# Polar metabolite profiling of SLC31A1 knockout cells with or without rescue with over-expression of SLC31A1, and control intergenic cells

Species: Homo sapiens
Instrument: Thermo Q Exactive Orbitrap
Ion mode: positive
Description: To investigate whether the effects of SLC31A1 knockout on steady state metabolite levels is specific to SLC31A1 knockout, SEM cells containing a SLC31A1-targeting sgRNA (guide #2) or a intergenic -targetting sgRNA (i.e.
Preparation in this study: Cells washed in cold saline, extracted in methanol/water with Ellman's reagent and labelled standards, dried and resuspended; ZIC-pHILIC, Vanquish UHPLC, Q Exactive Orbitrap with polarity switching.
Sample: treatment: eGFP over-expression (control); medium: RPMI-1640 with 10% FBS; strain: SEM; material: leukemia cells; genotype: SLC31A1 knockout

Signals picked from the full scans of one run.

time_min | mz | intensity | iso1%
1.41 | 237.135 | 8.0e5 | -
1.41 | 152.118 | 8.0e5 | -
1.41 | 289.141 | 8.0e5 | -
1.41 | 239.114 | 7.9e5 | -
1.41 | 271.130 | 7.9e5 | -
1.41 | 249.146 | 7.9e5 | -
1.41 | 198.124 | 7.9e5 | -
1.41 | 199.083 | 7.7e5 | -
1.41 | 201.113 | 7.7e5 | -
1.41 | 143.093 | 7.7e5 | -
1.41 | 241.119 | 7.7e5 | -
1.41 | 211.180 | 7.7e5 | -
1.41 | 228.124 | 7.6e5 | -
1.41 | 266.125 | 7.6e5 | -
1.41 | 265.141 | 7.6e5 | -
1.41 | 240.109 | 7.5e5 | -
1.41 | 275.125 | 7.4e5 | -
1.41 | 179.129 | 7.4e5 | -
1.41 | 273.146 | 7.4e5 | -
1.41 | 123.092 | 7.3e5 | -
1.41 | 157.108 | 7.3e5 | -
1.41 | 258.135 | 7.3e5 | -
1.41 | 160.072 | 7.2e5 | -
1.41 | 157.072 | 7.2e5 | -
1.41 | 252.109 | 7.2e5 | -
1.41 | 212.103 | 7.2e5 | -
1.41 | 186.124 | 7.1e5 | -
1.41 | 210.135 | 7.0e5 | -
1.41 | 203.093 | 7.0e5 | -
1.41 | 248.151 | 7.0e5 | -
1.41 | 115.050 | 6.9e5 | -
1.41 | 169.097 | 6.9e5 | -
1.41 | 208.108 | 6.9e5 | -
1.41 | 257.115 | 6.9e5 | -
1.41 | 139.061 | 6.8e5 | -
1.41 | 218.140 | 6.8e5 | -
1.41 | 209.140 | 6.7e5 | -
1.41 | 249.135 | 6.7e5 | -
1.41 | 121.076 | 6.6e5 | -
1.41 | 192.113 | 6.6e5 | -
1.41 | 251.125 | 6.5e5 | -
1.41 | 234.099 | 6.5e5 | -
1.41 | 286.141 | 6.5e5 | -
1.41 | 219.135 | 6.4e5 | -
1.41 | 260.125 | 6.4e5 | -
1.41 | 114.055 | 6.3e5 | -
1.41 | 132.077 | 6.3e5 | -
1.41 | 255.135 | 6.2e5 | -
1.41 | 197.140 | 6.2e5 | -
1.41 | 221.140 | 6.2e5 | -
1.41 | 164.118 | 6.0e5 | -
1.41 | 170.129 | 6.0e5 | -
1.41 | 153.066 | 6.0e5 | -
1.41 | 241.129 | 5.9e5 | -
1.41 | 215.104 | 5.9e5 | -
1.41 | 211.083 | 5.9e5 | -
1.41 | 260.114 | 5.8e5 | -
1.41 | 264.145 | 5.8e5 | -
1.41 | 168.088 | 5.7e5 | -
1.41 | 190.098 | 5.7e5 | -
1.41 | 206.140 | 5.7e5 | -
1.41 | 129.077 | 5.6e5 | -
1.41 | 176.082 | 5.6e5 | -
1.41 | 150.077 | 5.6e5 | -
1.41 | 275.161 | 5.5e5 | -
1.41 | 210.124 | 5.3e5 | -
1.41 | 200.093 | 5.2e5 | -
1.41 | 171.124 | 5.2e5 | -
1.41 | 285.146 | 5.2e5 | -
1.41 | 231.124 | 5.1e5 | -
1.41 | 274.141 | 5.1e5 | -
1.41 | 249.109 | 5.1e5 | -
1.41 | 256.131 | 5.1e5 | -
1.41 | 245.151 | 5.0e5 | -
1.41 | 138.077 | 4.9e5 | -
1.41 | 127.061 | 4.9e5 | -
1.41 | 143.118 | 4.7e5 | -
1.41 | 107.060 | 4.7e5 | -
1.41 | 262.142 | 4.7e5 | -
1.41 | 268.131 | 4.7e5 | -
1.41 | 272.125 | 4.6e5 | -
1.41 | 274.130 | 4.6e5 | -
1.41 | 216.088 | 4.6e5 | -
1.41 | 258.146 | 4.6e5 | -
1.41 | 173.092 | 4.6e5 | -
1.41 | 189.077 | 4.5e5 | -
1.41 | 159.113 | 4.5e5 | -
1.41 | 300.157 | 4.5e5 | -
1.41 | 231.099 | 4.5e5 | -
1.41 | 191.104 | 4.4e5 | -
1.41 | 194.140 | 4.3e5 | -
1.41 | 270.146 | 4.2e5 | -
1.41 | 233.103 | 4.2e5 | -
1.41 | 120.056 | 4.1e5 | -
1.41 | 203.129 | 3.9e5 | -
1.41 | 239.149 | 3.8e5 | -
1.41 | 251.114 | 3.8e5 | -
1.41 | 298.141 | 3.8e5 | -
1.41 | 157.061 | 3.7e5 | -
1.41 | 135.055 | 3.6e5 | -
1.41 | 253.119 | 3.5e5 | -
1.41 | 247.119 | 3.5e5 | -
1.41 | 162.077 | 3.4e5 | -
1.41 | 237.098 | 3.3e5 | -
1.41 | 226.109 | 3.3e5 | -
1.41 | 269.151 | 3.3e5 | -
1.41 | 256.119 | 3.2e5 | -
1.41 | 162.066 | 3.2e5 | -
1.41 | 272.150 | 3.2e5 | -
1.41 | 96.056 | 3.1e5 | -
1.41 | 100.039 | 3.0e5 | -
1.41 | 86.071 | 2.9e5 | -
1.41 | 267.135 | 2.9e5 | -
1.41 | 187.004 | 2.8e5 | -
1.50 | 194.118 | 4.8e5 | -
1.52 | 87.092 | 2.9e6 | -
1.52 | 102.066 | 2.1e6 | -
1.52 | 128.118 | 1.7e6 | -
1.55 | 385.274 | 1.9e6 | 26
1.55 | 909.546 | 6.2e5 | -
1.58 | 887.565 | 2.6e6 | 45
1.58 | 764.523 | 2.2e6 | -
1.58 | 788.542 | 2.0e6 | 47
1.58 | 918.372 | 1.8e6 | -
1.58 | 625.519 | 1.7e6 | 53
1.58 | 902.575 | 1.7e6 | 73
1.58 | 812.545 | 1.7e6 | 38
1.58 | 814.561 | 1.7e6 | -
1.58 | 605.550 | 1.6e6 | 33
1.58 | 577.519 | 1.5e6 | 35
1.58 | 538.519 | 1.3e6 | -
1.58 | 762.530 | 1.3e6 | -
1.58 | 885.548 | 1.3e6 | 48
1.58 | 884.545 | 1.2e6 | -
1.58 | 901.345 | 1.0e6 | 65
1.58 | 930.425 | 8.6e5 | 67
1.58 | 864.574 | 6.9e5 | -
1.58 | 339.289 | 3.7e5 | -
1.60 | 860.616 | 3.1e6 | 56
1.60 | 748.525 | 2.4e6 | -
1.60 | 663.454 | 2.2e6 | -
1.60 | 90.066 | 2.1e6 | -
1.60 | 822.599 | 1.8e6 | -
1.60 | 880.587 | 1.8e6 | 79
1.60 | 820.584 | 1.7e6 | 58
1.60 | 882.602 | 1.7e6 | 67
1.60 | 603.535 | 1.5e6 | -
1.60 | 680.480 | 1.5e6 | 42
1.60 | 824.616 | 1.5e6 | -
1.60 | 86.952 | 1.4e6 | -
1.60 | 89.618 | 1.3e6 | -
1.60 | 89.954 | 1.2e6 | -
1.60 | 728.522 | 1.2e6 | -
1.60 | 777.560 | 1.2e6 | -
1.60 | 818.569 | 1.1e6 | 53
1.60 | 357.215 | 1.1e6 | -
1.60 | 779.541 | 1.1e6 | -
1.60 | 878.570 | 1.1e6 | 60
1.60 | 92.509 | 1.1e6 | -
1.60 | 89.617 | 8.3e5 | -
1.60 | 869.374 | 8.2e5 | -
1.60 | 441.787 | 7.6e5 | -
1.60 | 92.844 | 7.1e5 | -
1.60 | 89.730 | 6.6e5 | -
1.60 | 87.063 | 6.5e5 | -
1.60 | 752.521 | 5.8e5 | -
1.60 | 92.620 | 5.5e5 | -
1.60 | 502.341 | 5.5e5 | -
1.60 | 190.050 | 4.9e5 | -
1.60 | 653.551 | 4.2e5 | -
1.63 | 700.572 | 1.8e6 | -
1.63 | 436.342 | 1.1e6 | -
1.63 | 654.332 | 1.0e6 | -
1.63 | 824.580 | 8.7e5 | -
1.63 | 890.661 | 6.7e5 | -
1.63 | 702.213 | 5.8e5 | -
1.63 | 87.062 | 4.7e5 | -
1.66 | 764.559 | 1.1e6 | 63
1.66 | 279.159 | 9.0e5 | -
1.66 | 736.527 | 4.6e5 | -
1.66 | 86.726 | 4.2e5 | -
1.66 | 87.286 | 4.0e5 | -
1.68 | 590.426 | 3.2e6 | 36
1.68 | 719.542 | 3.1e6 | -
1.68 | 684.203 | 2.2e6 | 56
1.68 | 778.537 | 2.1e6 | -
1.68 | 610.184 | 1.6e6 | 44
1.68 | 89.841 | 1.6e6 | -
1.68 | 502.374 | 1.5e6 | -
1.68 | 712.527 | 1.3e6 | 61
1.68 | 749.529 | 1.2e6 | -
1.68 | 399.251 | 9.5e5 | -
1.68 | 852.553 | 9.4e5 | -
1.68 | 89.952 | 9.3e5 | -
1.68 | 846.599 | 8.4e5 | -
1.68 | 92.507 | 7.7e5 | -
1.68 | 825.619 | 7.6e5 | -
1.68 | 512.416 | 7.4e5 | -
1.68 | 760.222 | 6.7e5 | -
1.68 | 740.556 | 6.4e5 | -
1.68 | 420.332 | 6.4e5 | -
1.68 | 584.473 | 6.1e5 | -
1.68 | 743.576 | 6.1e5 | -
1.68 | 81.617 | 5.7e5 | -
1.68 | 408.368 | 5.7e5 | -
1.68 | 800.579 | 5.5e5 | -
1.68 | 802.594 | 5.5e5 | -
1.68 | 668.465 | 5.3e5 | -
1.68 | 85.841 | 5.3e5 | -
1.68 | 92.843 | 5.0e5 | -
1.71 | 791.625 | 3.0e6 | 19
1.71 | 770.604 | 2.7e6 | 46
1.71 | 546.400 | 2.6e6 | 37
1.71 | 87.511 | 2.6e6 | -
1.71 | 84.285 | 2.6e6 | -
1.71 | 678.507 | 2.5e6 | -
1.71 | 89.842 | 2.4e6 | -
1.71 | 754.538 | 2.3e6 | 59
1.71 | 90.066 | 2.0e6 | -
1.71 | 760.512 | 2.0e6 | 45
1.71 | 742.538 | 1.9e6 | 53
1.71 | 676.549 | 1.7e6 | -
1.71 | 84.283 | 1.7e6 | -
1.71 | 818.605 | 1.6e6 | 63
1.71 | 81.506 | 1.6e6 | -
1.71 | 864.646 | 1.5e6 | 63
1.71 | 821.625 | 1.3e6 | -
1.71 | 87.176 | 1.3e6 | -
1.71 | 662.439 | 1.3e6 | -
1.71 | 92.733 | 1.2e6 | -
1.71 | 90.178 | 1.1e6 | -
1.71 | 786.525 | 1.1e6 | 59
1.71 | 81.504 | 1.0e6 | -
1.71 | 841.650 | 1.0e6 | -
1.71 | 82.952 | 1.0e6 | -
1.71 | 738.543 | 1.0e6 | -
1.71 | 98.984 | 1.0e6 | -
1.71 | 785.652 | 9.6e5 | -
1.71 | 866.661 | 8.9e5 | -
1.71 | 826.630 | 8.5e5 | -
1.71 | 86.950 | 8.2e5 | -
1.71 | 90.176 | 8.0e5 | -
1.71 | 888.647 | 7.9e5 | -
1.71 | 729.525 | 7.9e5 | -
1.71 | 87.174 | 7.0e5 | -
1.71 | 418.243 | 6.6e5 | -
1.71 | 781.593 | 6.2e5 | -
1.71 | 86.065 | 5.8e5 | -
1.71 | 85.394 | 5.5e5 | -
1.71 | 92.957 | 5.4e5 | -
1.71 | 799.670 | 5.4e5 | -
1.71 | 87.845 | 5.2e5 | -
1.71 | 86.727 | 5.1e5 | -
1.71 | 90.401 | 5.0e5 | -
1.71 | 380.337 | 4.6e5 | -
1.73 | 105.033 | 2.7e6 | -
1.73 | 622.408 | 2.1e6 | 39
1.73 | 716.523 | 1.7e6 | 44
1.73 | 776.581 | 1.7e6 | 77
1.73 | 664.456 | 1.3e6 | -
1.73 | 636.423 | 1.3e6 | -
1.73 | 758.223 | 1.2e6 | -
1.73 | 458.348 | 1.2e6 | -
1.73 | 406.243 | 1.2e6 | -
1.73 | 378.249 | 1.1e6 | -
1.73 | 78.504 | 9.8e5 | -
1.73 | 496.420 | 7.4e5 | -
1.73 | 90.290 | 7.2e5 | -
1.73 | 714.541 | 6.8e5 | -
1.73 | 92.731 | 6.6e5 | -
1.73 | 630.554 | 6.5e5 | -
1.73 | 556.442 | 6.2e5 | -
1.73 | 87.846 | 5.3e5 | -
1.73 | 85.842 | 5.2e5 | -
1.73 | 78.615 | 5.2e5 | -
1.73 | 82.727 | 5.1e5 | -
1.73 | 690.510 | 5.0e5 | -
1.73 | 81.170 | 5.0e5 | -
1.76 | 778.574 | 2.7e6 | 56
1.76 | 795.571 | 2.5e6 | -
1.76 | 692.559 | 2.5e6 | 42
1.76 | 690.541 | 2.4e6 | 36
1.76 | 664.528 | 2.3e6 | 46
1.76 | 87.509 | 2.0e6 | -
1.76 | 740.522 | 2.0e6 | 45
1.76 | 717.590 | 1.8e6 | -
1.76 | 730.574 | 1.5e6 | 58
1.76 | 648.423 | 1.4e6 | -
1.76 | 842.661 | 1.3e6 | 65
1.76 | 765.526 | 1.2e6 | -
1.76 | 742.574 | 1.2e6 | -
1.76 | 78.286 | 1.0e6 | -
1.76 | 692.523 | 1.0e6 | -
1.76 | 812.675 | 8.8e5 | -
1.76 | 761.660 | 8.5e5 | -
1.76 | 729.591 | 8.3e5 | -
1.76 | 688.525 | 8.0e5 | -
1.76 | 262.144 | 7.8e5 | -
1.76 | 87.621 | 7.7e5 | -
1.76 | 383.258 | 7.5e5 | -
1.76 | 84.732 | 7.4e5 | -
1.76 | 438.379 | 6.7e5 | -
1.76 | 78.502 | 6.4e5 | -
1.76 | 539.523 | 6.1e5 | -
1.76 | 424.363 | 5.3e5 | -
1.76 | 414.321 | 5.1e5 | -
1.76 | 81.730 | 5.0e5 | -
1.76 | 85.393 | 4.9e5 | -
1.76 | 82.726 | 4.7e5 | -
1.76 | 89.728 | 4.7e5 | -
1.79 | 769.594 | 3.0e6 | -
1.79 | 322.201 | 3.0e6 | -
1.79 | 78.174 | 2.6e6 | -
1.79 | 81.393 | 2.5e6 | -
1.79 | 771.572 | 2.3e6 | -
1.79 | 820.621 | 2.3e6 | -
1.79 | 776.555 | 2.1e6 | -
1.79 | 87.735 | 2.0e6 | -
1.79 | 78.173 | 1.8e6 | -
1.79 | 448.328 | 1.6e6 | -
1.79 | 550.350 | 1.6e6 | -
1.79 | 787.666 | 1.5e6 | -
1.79 | 392.254 | 1.5e6 | -
1.79 | 634.408 | 1.2e6 | -
1.79 | 90.065 | 1.1e6 | -
1.79 | 702.540 | 1.0e6 | -
1.79 | 81.618 | 9.7e5 | -
1.79 | 823.603 | 9.4e5 | -
1.79 | 327.008 | 9.4e5 | -
1.79 | 84.730 | 8.2e5 | -
1.79 | 78.284 | 7.8e5 | -
1.79 | 728.557 | 7.6e5 | -
1.79 | 241.143 | 7.6e5 | -
1.79 | 692.450 | 6.5e5 | -
1.79 | 140.011 | 6.4e5 | -
1.79 | 434.275 | 6.1e5 | -
1.79 | 83.063 | 4.8e5 | -
1.81 | 745.594 | 3.0e6 | -
1.81 | 125.000 | 2.6e6 | -
1.81 | 87.622 | 2.2e6 | -
1.81 | 470.069 | 2.2e6 | -
1.81 | 554.288 | 2.1e6 | -
1.81 | 764.605 | 2.1e6 | -
1.81 | 689.558 | 2.0e6 | -
1.81 | 442.037 | 1.5e6 | -
1.81 | 305.138 | 1.4e6 | -
1.81 | 822.635 | 1.4e6 | 42
1.81 | 87.733 | 1.3e6 | -
1.81 | 508.303 | 1.3e6 | -
1.81 | 775.641 | 1.3e6 | -
1.81 | 620.392 | 1.2e6 | -
1.81 | 556.304 | 1.2e6 | -
1.81 | 318.191 | 1.1e6 | -
1.81 | 275.112 | 1.1e6 | -
1.81 | 679.510 | 1.1e6 | -
1.81 | 393.259 | 9.1e5 | -
1.81 | 803.634 | 8.1e5 | -
1.81 | 546.354 | 6.8e5 | -
1.81 | 82.950 | 6.6e5 | -
1.81 | 816.702 | 6.4e5 | -
1.81 | 329.005 | 6.0e5 | -
1.81 | 303.232 | 5.4e5 | -
1.84 | 449.348 | 2.4e6 | -
1.84 | 608.391 | 2.3e6 | 37
1.84 | 572.335 | 1.8e6 | 41
1.84 | 811.668 | 1.6e6 | -
1.84 | 302.171 | 1.5e6 | -
1.84 | 528.272 | 1.3e6 | -
1.84 | 580.361 | 1.3e6 | -
1.84 | 780.589 | 1.2e6 | -
1.84 | 522.320 | 1.2e6 | -
1.84 | 305.174 | 1.1e6 | -
1.84 | 524.335 | 1.0e6 | -
1.84 | 432.238 | 9.4e5 | -
1.84 | 171.138 | 9.0e5 | -
1.87 | 415.211 | 1.7e6 | -
1.87 | 243.183 | 1.6e6 | -
1.87 | 291.122 | 1.4e6 | -
1.87 | 666.434 | 8.6e5 | -
1.87 | 544.340 | 7.9e5 | -
1.87 | 606.376 | 7.5e5 | -
1.87 | 255.122 | 6.8e5 | -
1.87 | 334.259 | 6.6e5 | -
1.87 | 468.975 | 6.6e5 | -
1.89 | 106.013 | 2.8e6 | -
1.89 | 162.076 | 2.2e6 | -
1.89 | 502.041 | 1.3e6 | -
1.89 | 508.376 | 1.1e6 | -
1.89 | 330.177 | 1.1e6 | -
1.89 | 594.377 | 1.0e6 | -
1.89 | 228.149 | 1.0e6 | -
1.89 | 648.628 | 9.8e5 | -
1.89 | 319.227 | 9.4e5 | -
1.89 | 101.060 | 9.3e5 | -
1.89 | 293.196 | 8.5e5 | -
1.89 | 306.125 | 7.4e5 | -
1.89 | 302.232 | 7.3e5 | -
1.89 | 480.345 | 6.6e5 | -
1.92 | 290.171 | 2.7e6 | -
1.92 | 158.154 | 2.3e6 | -
